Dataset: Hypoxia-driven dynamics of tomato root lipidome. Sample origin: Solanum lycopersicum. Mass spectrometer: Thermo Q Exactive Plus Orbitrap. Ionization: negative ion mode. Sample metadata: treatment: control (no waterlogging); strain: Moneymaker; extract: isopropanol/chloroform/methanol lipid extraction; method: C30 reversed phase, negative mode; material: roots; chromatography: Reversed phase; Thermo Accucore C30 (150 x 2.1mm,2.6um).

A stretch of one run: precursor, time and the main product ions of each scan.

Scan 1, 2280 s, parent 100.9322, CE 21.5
[58.9455,3%] / [100.9321,100%]

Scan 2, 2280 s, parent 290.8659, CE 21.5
[164.8885,10%] / [258.8759,100%] / [290.8663,4%]

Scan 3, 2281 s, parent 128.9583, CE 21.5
[61.9869,28%] / [85.0279,100%] / [85.0642,28%] / [101.0229,47%] / [107.1005,26%]

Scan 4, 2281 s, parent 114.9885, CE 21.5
[57.0330,4%] / [68.9942,100%] / [71.0124,7%] / [71.0490,5%] / [97.9299,5%]
[99.9243,25%] / [114.9886,11%]

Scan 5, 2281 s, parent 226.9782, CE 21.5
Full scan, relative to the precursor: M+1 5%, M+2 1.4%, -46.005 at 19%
[68.9942,8%] / [112.9842,100%]

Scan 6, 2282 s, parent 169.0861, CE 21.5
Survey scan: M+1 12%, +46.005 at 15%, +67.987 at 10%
[71.0486,7%] / [81.0327,6%] / [83.8904,5%] / [97.0644,10%] / [125.0593,15%]
[125.0960,100%] / [133.8231,6%] / [150.9865,6%] / [169.0861,50%]

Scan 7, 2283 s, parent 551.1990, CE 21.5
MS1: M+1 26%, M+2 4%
[68.9943,11%] / [112.9843,100%]

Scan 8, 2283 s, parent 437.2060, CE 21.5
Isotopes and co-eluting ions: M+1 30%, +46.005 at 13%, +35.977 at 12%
[68.9943,10%] / [112.9843,100%]

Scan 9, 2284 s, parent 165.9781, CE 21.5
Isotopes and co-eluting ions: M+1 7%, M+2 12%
[57.9744,1%] / [134.0052,2%] / [165.9781,100%]

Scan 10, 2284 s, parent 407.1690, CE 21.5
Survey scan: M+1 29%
[68.9943,11%] / [112.9843,100%]

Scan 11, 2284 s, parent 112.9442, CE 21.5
[68.9943,100%]

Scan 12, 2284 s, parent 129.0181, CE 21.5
[58.0043,21%] / [61.9868,23%] / [85.0281,100%] / [101.0231,34%] / [129.0180,59%]

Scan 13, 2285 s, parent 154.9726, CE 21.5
[58.9900,12%] / [60.9856,26%] / [68.9942,19%] / [112.9843,100%]

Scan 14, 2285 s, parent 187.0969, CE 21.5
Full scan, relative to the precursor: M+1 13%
[70.8885,4%] / [70.8925,5%] / [84.9372,2%] / [99.9245,8%] / [115.9192,4%]
[116.9271,4%] / [125.0959,46%] / [126.0991,3%] / [141.1273,2%] / [142.8972,19%]
[143.8978,23%] / [158.8921,34%] / [159.8930,33%] / [187.0970,100%]

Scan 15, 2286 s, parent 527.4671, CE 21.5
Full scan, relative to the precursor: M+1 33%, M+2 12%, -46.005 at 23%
[91.0204,3%] / [112.9841,3%] / [212.9100,3%] / [222.7497,1%] / [241.9137,4%]
[280.2913,1%] / [434.6683,2%] / [435.4206,3%] / [527.4666,100%]

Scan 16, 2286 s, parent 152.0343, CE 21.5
[71.0634,3%] / [71.0686,9%] / [71.0722,6%] / [108.0445,3%] / [122.0360,5%]
[152.0343,100%]

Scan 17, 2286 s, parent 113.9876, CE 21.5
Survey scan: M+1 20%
[59.0488,5%] / [68.9943,100%] / [69.9976,84%] / [70.0755,9%] / [113.9876,20%]

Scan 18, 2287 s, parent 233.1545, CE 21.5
[112.9845,10%] / [138.9989,27%] / [157.8839,8%] / [158.8837,5%] / [158.8924,8%]
[159.8929,13%] / [176.9411,2%] / [188.9420,11%] / [189.9405,3%] / [200.8656,5%]
[200.9394,35%] / [201.8645,4%] / [201.9402,36%] / [233.1552,100%]

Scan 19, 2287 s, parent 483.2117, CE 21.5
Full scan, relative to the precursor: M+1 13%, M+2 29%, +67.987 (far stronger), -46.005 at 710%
[112.9842,100%] / [115.9192,37%] / [156.1296,18%] / [158.9746,81%] / [292.2229,19%]
[467.3876,19%]

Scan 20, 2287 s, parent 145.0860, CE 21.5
[83.0487,32%] / [99.0801,23%] / [99.9247,4%] / [100.9321,38%] / [101.0594,37%]
[115.9193,100%] / [116.9194,10%] / [116.9270,6%] / [145.0858,33%]

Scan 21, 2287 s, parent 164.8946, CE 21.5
[96.9583,4%] / [121.0283,32%] / [164.8956,100%]

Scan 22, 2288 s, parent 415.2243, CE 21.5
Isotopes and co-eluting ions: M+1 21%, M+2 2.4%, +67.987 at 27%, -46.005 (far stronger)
[91.0213,38%] / [112.9844,60%] / [116.0192,42%] / [190.2264,41%] / [212.9108,100%]
[213.9135,38%] / [221.1656,37%] / [241.9124,38%]

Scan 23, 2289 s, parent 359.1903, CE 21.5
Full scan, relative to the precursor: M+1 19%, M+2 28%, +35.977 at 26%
[52.9954,20%] / [95.0192,21%] / [112.9841,69%] / [175.0438,21%] / [233.1663,100%]
[295.1812,43%]

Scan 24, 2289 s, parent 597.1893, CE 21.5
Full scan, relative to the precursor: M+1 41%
[91.0207,6%] / [100.9322,21%] / [112.9846,15%] / [115.9194,40%] / [133.0685,5%]
[158.9744,100%] / [505.5018,4%]

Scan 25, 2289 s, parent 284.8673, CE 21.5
[112.9842,10%] / [158.8900,9%] / [252.8772,100%]

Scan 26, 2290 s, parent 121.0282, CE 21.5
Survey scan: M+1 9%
[59.0718,2%] / [61.9868,4%] / [71.0129,14%] / [94.0286,3%] / [94.9010,2%]
[121.0282,100%]

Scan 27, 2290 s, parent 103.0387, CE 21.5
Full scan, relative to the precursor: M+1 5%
[57.0331,100%] / [59.0488,25%] / [59.9786,4%] / [103.0388,22%]

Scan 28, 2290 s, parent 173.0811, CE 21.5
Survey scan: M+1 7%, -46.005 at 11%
[57.0332,6%] / [59.0124,9%] / [65.9819,3%] / [71.0261,3%] / [76.9575,8%]
[78.9531,7%] / [111.0803,49%] / [112.9844,15%] / [127.1119,5%] / [129.0913,4%]
[156.8936,5%] / [161.1695,4%] / [173.0811,100%]

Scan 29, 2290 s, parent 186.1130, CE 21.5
[59.0125,3%] / [60.0405,3%] / [69.0589,19%] / [69.0631,38%] / [99.9244,4%]
[125.0959,58%] / [142.8971,23%] / [158.8919,34%] / [186.1127,100%]

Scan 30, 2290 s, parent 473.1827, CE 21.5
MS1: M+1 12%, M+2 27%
[68.9944,9%] / [112.9842,100%]
